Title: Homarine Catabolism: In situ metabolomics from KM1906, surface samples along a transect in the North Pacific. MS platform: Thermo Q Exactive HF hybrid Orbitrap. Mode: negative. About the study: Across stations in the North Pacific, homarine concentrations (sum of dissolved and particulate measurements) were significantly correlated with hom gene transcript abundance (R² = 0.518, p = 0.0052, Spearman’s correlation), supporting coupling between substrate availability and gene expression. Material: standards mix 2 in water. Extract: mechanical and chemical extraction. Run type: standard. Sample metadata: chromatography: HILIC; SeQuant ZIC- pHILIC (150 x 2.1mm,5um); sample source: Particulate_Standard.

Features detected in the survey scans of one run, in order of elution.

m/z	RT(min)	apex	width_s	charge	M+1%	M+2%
61.017	8.36	1.9e5	13	-	-	-
206.163	8.36	7.7e4	15	-	-	-
152.046	8.36	7.5e4	5	-	-	-
102.055	8.38	1.7e5	109	-	-	-
289.093	8.39	3.3e5	15	1	17	-
145.051	8.39	2.9e5	5	-	-	-
120.056	8.39	2.0e5	5	-	-	-
82.040	8.39	1.9e5	6	-	-	-
212.017	8.39	1.8e5	32	-	-	-
65.013	8.39	1.5e5	10	-	-	-
123.055	8.39	1.3e5	5	-	-	-
148.051	8.39	1.3e5	5	-	-	-
107.024	8.39	9.4e4	6	-	-	-
111.019	8.39	5.7e4	15	-	-	-
144.056	8.39	5.6e4	6	-	-	-
312.899	8.39	4.8e4	13	-	-	-
91.029	8.41	4.0e5	5	-	-	-
68.013	8.41	2.2e5	5	-	-	-
82.029	8.41	1.9e5	5	-	-	-
92.024	8.41	1.8e5	5	-	-	-
136.051	8.41	1.7e5	4	-	-	-
134.035	8.41	1.6e5	6	-	-	-
163.062	8.41	1.5e5	6	-	-	-
130.040	8.41	1.5e5	13	-	-	-
124.051	8.41	1.4e5	5	-	-	-
65.997	8.41	1.3e5	4	-	-	-
133.051	8.41	1.3e5	7	-	-	-
186.078	8.41	1.0e5	6	-	-	-
81.045	8.41	1.0e5	14	-	-	-
114.018	8.41	9.3e4	9	-	-	-
111.055	8.41	9.2e4	5	-	-	-
125.035	8.41	9.0e4	10	-	-	-
95.024	8.41	8.8e4	19	-	-	-
108.019	8.41	8.3e4	7	-	-	-
142.050	8.41	7.4e4	19	-	-	-
370.868	8.41	5.7e4	11	-	-	-
241.217	8.41	4.7e4	7	-	-	-
116.047	8.42	2.0e5	15	-	-	-
172.023	8.42	1.7e5	19	-	-	-
135.035	8.42	7.2e4	45	-	-	-
